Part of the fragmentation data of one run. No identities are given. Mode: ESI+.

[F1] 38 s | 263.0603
105.003|354
114.008|999
126.008|299
140.005|760
154.003|233
154.020|309
168.018|269
172.976|231
182.034|260
190.987|270

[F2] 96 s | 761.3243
305.135|247
306.139|50
317.124|54
467.190|999
468.191|207
469.194|50

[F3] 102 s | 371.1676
103.054|33
131.048|76
145.029|117
149.062|34
177.055|151
371.168|999

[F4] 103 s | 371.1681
86.097|61
131.051|55
145.029|60
177.054|119
371.168|999

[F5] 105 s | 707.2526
317.119|336
318.126|244
319.121|72
365.119|999
366.128|107
367.123|61
622.031|59

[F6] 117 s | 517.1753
297.118|143
384.091|199
385.094|77
427.148|48
454.108|98
471.136|999
472.136|260
489.147|372
490.155|92
517.173|98

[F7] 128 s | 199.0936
92.050|40
131.060|244
175.033|999

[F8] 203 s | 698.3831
146.093|185
155.081|237
239.113|323
240.099|273
254.150|191
257.125|854
329.182|999
352.200|297
370.209|540
388.140|281

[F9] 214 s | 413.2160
86.097|42
117.032|39
131.049|196
145.028|223
163.076|42
177.054|606
190.110|51
199.183|43
411.199|777
413.215|999

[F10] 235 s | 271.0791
119.049|115
123.044|42
147.046|183
153.018|999
154.024|67
163.111|144
271.077|63

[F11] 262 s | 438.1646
105.019|49
109.029|48
127.037|62
135.117|53
145.048|45
355.172|229
389.148|57
397.184|999
398.187|92

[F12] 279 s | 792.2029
163.040|999
273.076|150
303.089|282
309.098|912
310.104|207
493.135|450
515.105|164

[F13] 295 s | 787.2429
177.054|999
178.059|90
243.102|48
287.090|51
303.090|103
305.102|71
323.111|490
324.116|128

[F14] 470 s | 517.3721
184.076|38
515.260|116
517.372|999

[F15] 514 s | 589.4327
587.550|999
589.429|386

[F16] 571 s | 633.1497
223.065|115
285.010|80
299.062|104
301.060|93
355.072|135
356.070|83
357.067|195
358.069|86
373.105|84
633.150|999

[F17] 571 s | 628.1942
223.063|438
225.047|208
281.052|162
285.008|394
299.064|467
355.069|999
356.071|321
357.070|258
359.028|386
371.102|214

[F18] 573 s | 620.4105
331.955|115
393.970|153
413.978|133
415.971|130
455.987|154
475.992|196
477.990|463
540.006|999
558.015|334
620.409|161

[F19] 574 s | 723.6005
184.075|5
723.602|999

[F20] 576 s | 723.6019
723.603|999

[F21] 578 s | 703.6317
184.074|93
356.311|23
365.106|62
384.327|191
385.330|72
401.350|72
603.533|37
665.604|34
703.633|999

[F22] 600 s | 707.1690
223.064|51
225.060|35
299.065|63
301.060|44
355.071|74
356.074|41
357.069|92
361.030|50
431.087|55
707.169|999

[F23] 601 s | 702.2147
223.063|456
225.044|225
285.011|282
299.062|462
355.069|999
356.069|350
357.068|205
359.028|387
371.102|269
429.091|173

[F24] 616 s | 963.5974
335.262|20
339.287|29
365.109|46
681.340|47
682.335|21
963.600|999

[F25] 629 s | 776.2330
184.073|999
223.065|293
299.064|289
355.070|775
356.074|252
359.030|302
371.103|322
429.089|219
615.497|246
616.502|119

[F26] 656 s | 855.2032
281.056|114
285.009|107
299.058|198
355.066|354
356.070|199
357.065|285
359.029|117
361.030|143
365.105|107
855.205|999

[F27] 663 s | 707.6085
203.054|8
365.108|24
705.559|8
707.606|999

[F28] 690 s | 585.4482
365.100|54
529.387|82
585.449|999

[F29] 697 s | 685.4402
614.477|54
685.436|999

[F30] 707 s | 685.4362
685.436|999

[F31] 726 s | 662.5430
183.176|259
311.295|127
411.345|174
439.379|487
440.387|273
461.359|356
462.365|112
489.392|97
551.335|124
662.543|999

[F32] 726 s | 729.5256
411.342|60
439.376|117
440.380|44
461.362|142
661.537|999
662.542|502
663.553|110
685.436|698
686.440|620
687.439|171

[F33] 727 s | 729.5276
439.378|117
461.358|167
489.388|40
661.537|999
662.543|517
663.545|132
685.435|530
686.440|441
687.442|92

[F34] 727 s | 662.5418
183.174|139
311.290|85
383.308|95
411.347|176
439.381|516
440.382|182
461.362|258
462.366|95
467.413|85
662.542|999

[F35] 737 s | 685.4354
685.433|999

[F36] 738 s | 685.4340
173.984|31
383.312|38
685.435|999

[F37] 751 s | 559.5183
365.106|103
559.517|999

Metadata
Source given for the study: food metagenome
Instrument: maXis
Food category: food_source_plant
Material: Orange_raw
Setting: solid material, frozen
Extract: ethanol-water (19:1)
Method: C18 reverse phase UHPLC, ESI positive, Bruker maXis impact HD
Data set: GFOP - Food - Beverage - Data set 1
Repository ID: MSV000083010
